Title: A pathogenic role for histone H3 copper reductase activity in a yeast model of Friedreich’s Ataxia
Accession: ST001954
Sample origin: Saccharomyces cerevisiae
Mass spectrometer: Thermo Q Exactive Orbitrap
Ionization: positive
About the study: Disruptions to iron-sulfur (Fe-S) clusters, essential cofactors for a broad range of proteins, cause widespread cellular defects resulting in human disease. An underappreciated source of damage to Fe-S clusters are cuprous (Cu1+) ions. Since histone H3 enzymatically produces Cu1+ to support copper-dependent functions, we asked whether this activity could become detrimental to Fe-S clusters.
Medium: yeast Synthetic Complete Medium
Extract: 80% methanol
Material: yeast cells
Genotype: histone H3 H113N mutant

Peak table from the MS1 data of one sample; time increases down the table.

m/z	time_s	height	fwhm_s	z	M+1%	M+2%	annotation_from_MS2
648.460	94	2.0e6	17	1	41	21
373.295	94	1.9e6	16	1	26	-
411.326	94	1.9e6	16	1	36	-
413.342	94	1.7e6	19	1	26	19
98.320	94	1.6e6	22	-	-	-
375.311	94	1.5e6	13	-	-	-
432.238	96	2.3e8	16	1	27	4
415.211	96	1.7e8	19	1	27	5
846.442	96	4.8e6	13	1	56	13
281.138	96	4.6e6	22	1	21	-
119.085	96	3.4e6	16	-	-	-
348.311	96	3.3e6	22	1	25	-
119.086	96	3.1e6	19	-	-	-
135.080	96	1.9e6	19	1	15	-
404.220	96	1.6e6	16	1	26	-
391.271	99	4.9e6	16	1	26	92
404.207	99	3.8e6	16	1	24	-
480.308	99	3.5e6	19	1	30	-
393.182	99	1.7e6	19	1	24	-
309.229	102	1.6e7	11	1	14	-	C16H29N4O2+
522.356	102	1.5e7	16	1	31	5	LPC 18:1, C26H52NO7P [M+H]+
292.202	102	9.7e6	14	1	15	-
686.574	102	7.5e6	28	1	40	9
228.196	102	3.4e6	14	1	18	-
337.223	102	2.8e6	11	1	15	-
300.290	102	2.1e6	19	1	16	-
356.352	102	2.1e6	19	1	33	-
555.293	102	1.9e6	17	1	31	-
393.193	102	1.8e6	14	-	-	-
685.577	102	1.8e6	28	-	-	-
393.085	102	1.8e6	16	-	-	-
494.324	104	4.1e7	14	1	27	3
452.277	104	5.9e6	17	1	23	-	LPE 16:1, C21H42NO7P [M+H]+
573.304	104	5.6e6	14	1	32	-
301.212	104	4.5e6	11	-	-	-
590.330	104	3.0e6	14	1	30	-
331.205	104	1.7e6	11	-	-	-
163.133	107	1.4e7	8	-	-	-
180.160	107	4.2e6	8	-	-	-
274.274	107	1.6e6	14	-	-	-
273.181	110	9.5e6	9	-	-	-
171.149	110	6.7e6	12	-	-	-
180.102	110	5.5e6	12	1	11	-
244.191	110	4.3e6	12	-	-	-
279.170	110	3.2e6	9	-	-	-
440.277	110	1.9e6	12	-	-	-
135.102	113	4.1e7	12	-	-	-
245.186	113	2.0e7	12	1	13	-
321.148	113	1.8e7	12	-	-	-
471.281	113	1.5e7	12	1	24	-
152.128	113	9.4e6	12	-	-	-
164.074	113	8.8e6	12	1	10	4
191.085	113	6.0e6	12	-	-	-
342.239	113	1.8e6	9	-	-	-
265.155	113	1.5e6	9	-	-	-
217.155	116	1.1e7	10	-	-	-
192.160	116	7.9e6	13	-	-	-
279.137	116	7.7e6	13	-	-	-
299.149	116	7.4e6	13	1	15	-
326.207	116	6.1e6	10	-	-	-
195.123	116	4.4e6	10	-	-	-
174.113	116	3.1e6	10	-	-	-
149.074	116	2.9e6	13	-	-	-
196.097	116	2.7e6	28	1	13	-
232.174	116	2.1e6	10	-	-	-
318.181	116	1.7e6	10	1	17	-
146.118	119	1.0e7	19	1	8	-	C7H16NO2+
204.087	119	3.8e6	9	1	8	-
144.066	119	3.1e6	59	-	-	-
203.139	119	2.5e6	16	1	8	-
331.989	119	1.8e6	31	3	64	-
144.048	123	1.8e7	16	1	7	5
192.069	123	6.7e6	56	-	-	-
318.300	123	1.9e6	28	1	20	-
197.071	123	1.7e6	16	1	11	-
160.076	129	2.0e7	12	1	11	-
154.098	132	1.1e7	25	1	8	-	C7H12N3O+
198.053	132	5.1e6	13	1	5	-
181.026	132	3.2e6	13	1	5	-
269.161	135	4.4e6	31	1	13	-
298.097	138	9.3e6	25	1	11	4	5'-methylthioadenosine, C11H15N5O3S [M+H]+
169.076	145	3.3e6	16	1	10	-
267.127	148	2.0e7	44	1	13	1
79.022	148	1.5e7	19	1	2	5
157.035	151	1.9e6	19	-	-	-
123.056	157	1.4e7	18	1	6	-
79.022	160	1.5e7	15	-	-	-
123.048	163	3.3e6	27	1	4	-
104.071	166	7.1e6	24	1	5	-
217.155	166	4.2e6	15	1	11	-
130.086	166	2.4e6	46	1	7	-	C6H12NO2+
297.138	166	1.6e6	21	1	16	4
176.038	169	5.9e6	42	1	6	5	C6H10NO3S+
140.082	169	2.9e6	15	-	-	-	C6H10N3O+
233.059	169	2.8e6	65	1	8	4
134.081	172	2.2e6	33	1	4	-
252.109	175	1.6e7	27	1	12	1
90.056	175	4.3e6	12	-	-	-
167.093	175	3.6e6	15	1	6	-
279.155	175	2.0e6	12	-	-	-
136.062	175	1.6e6	27	1	7	-
205.064	178	5.8e6	30	1	7	4	C7H13N2O3S+
161.092	181	3.6e6	15	-	-	-
141.066	181	2.2e6	15	-	-	-
263.139	181	1.8e6	27	1	15	-
148.043	184	8.1e7	54	1	0	5
149.046	184	4.7e6	54	1	1	5
283.104	184	3.3e6	30	1	12	-
162.058	187	2.7e7	73	1	7	5	C6H12NO2S+
170.081	187	1.2e7	24	1	9	-
133.097	187	9.1e6	20	1	6	-	C5H13N2O2+
337.143	187	1.9e6	33	1	16	5
168.066	190	7.7e6	20	1	8	-
170.092	190	6.5e6	15	1	7	-
140.082	190	6.1e6	15	1	6	-
351.158	190	3.7e6	36	1	15	5
147.077	190	3.1e6	12	-	-	-
297.083	190	2.1e6	26	1	11	-
137.046	193	6.8e6	42	1	5	13
203.139	193	2.2e6	33	1	11	-
232.137	196	1.6e6	24	2	19	-
229.155	199	1.3e7	39	1	11	-
233.150	202	7.3e6	24	1	11	-
231.134	202	3.4e6	42	-	-	-
253.093	205	1.3e7	27	1	10	1
268.104	205	1.1e7	33	1	11	1	C10H14N5O4+
303.145	205	4.3e6	15	1	17	-
234.077	205	2.9e6	18	1	8	4
212.090	205	2.8e6	21	1	9	-
271.075	208	4.8e6	21	1	11	4
141.066	208	4.4e6	12	1	7	-
190.137	208	1.7e6	39	1	8	-
190.107	211	2.2e8	39	1	9	1	C8H16NO4+
144.102	211	1.2e7	42	1	7	-	C7H14NO2+
124.040	211	5.7e6	44	1	7	-
378.223	211	1.9e6	21	1	18	-
379.207	211	1.5e6	27	1	17	4
257.113	214	2.3e7	33	1	11	-
258.109	214	6.7e6	35	-	-	-
190.080	214	1.8e6	30	1	9	-
190.098	214	1.5e6	36	-	-	-
269.161	217	2.3e7	18	1	13	1
273.207	217	2.0e6	38	2	33	-
325.162	220	2.8e6	15	1	13	-
112.051	220	2.5e6	35	1	4	-
134.027	223	2.4e6	47	-	-	-
136.062	225	8.8e7	21	1	5	-
215.139	225	1.6e7	27	1	11	-
219.134	225	6.4e6	58	-	-	-
302.150	225	2.1e6	24	1	16	-
137.059	225	1.6e6	21	-	-	-
355.172	229	2.3e6	18	1	14	-
260.160	229	1.9e6	53	1	11	-
177.102	231	1.7e6	12	-	-	-
211.119	234	4.5e6	12	-	-	-
226.119	234	2.8e6	23	1	9	-
220.118	237	5.9e7	32	1	10	1	pantothenic acid, C9H17NO5 [M+H]+
217.118	237	4.3e6	35	1	10	-
166.074	237	2.8e6	26	1	8	-
120.081	240	3.4e7	12	-	-	-	C8H10N+
298.115	240	5.7e6	29	1	12	-	C11H16N5O5+
385.197	240	2.2e6	20	1	19	-
245.095	240	2.2e6	23	1	11	-
176.092	240	1.9e6	17	1	7	-
152.057	240	1.5e6	29	-	-	-
174.076	246	1.1e7	46	1	8	-	C7H12NO4+
156.066	246	7.7e6	46	-	-	-	C7H10NO3+
210.134	246	3.8e6	11	-	-	-
166.109	246	3.5e6	14	1	13	-
241.155	246	3.3e6	94	-	-	-
410.174	246	1.8e6	20	1	17	15
166.115	246	1.7e6	11	-	-	-
166.066	246	1.6e6	14	1	19	-
212.095	249	2.5e7	125	-	-	-	C7H18NO4S+
237.087	249	7.5e6	17	1	12	-	Formylkynurenine, C11H12N2O4 [M+H]+
143.082	249	4.5e6	20	1	6	-
246.145	249	2.8e6	31	1	15	-
166.080	249	2.7e6	20	-	-	-
166.028	249	2.1e6	25	1	11	-
125.071	249	1.6e6	22	1	8	-
189.123	252	1.1e7	20	1	8	-	C8H17N2O3+
166.110	252	5.0e6	20	1	9	-
272.160	252	3.5e6	20	1	14	-
166.143	252	3.5e6	25	1	10	-
132.102	252	2.6e6	8	-	-	-
265.085	252	2.6e6	28	1	8	-
103.055	252	2.3e6	22	1	9	-
166.060	252	2.3e6	8	1	20	-
377.174	252	1.8e6	28	1	19	-
118.065	252	1.7e6	22	1	8	24
166.086	254	5.8e8	22	1	10	-	C9H12NO2+
120.081	254	7.1e7	17	1	9	-	C8H10N+
339.155	254	4.1e6	25	1	17	-	C16H23N2O6+
149.060	254	2.1e6	20	1	10	-
167.084	254	2.0e6	20	-	-	-
175.108	257	8.2e6	17	1	7	-
166.057	257	2.0e6	14	1	10	-
302.125	260	2.2e7	14	1	14	1
210.114	260	2.1e6	25	-	-	-
255.145	263	2.1e7	20	1	12	1
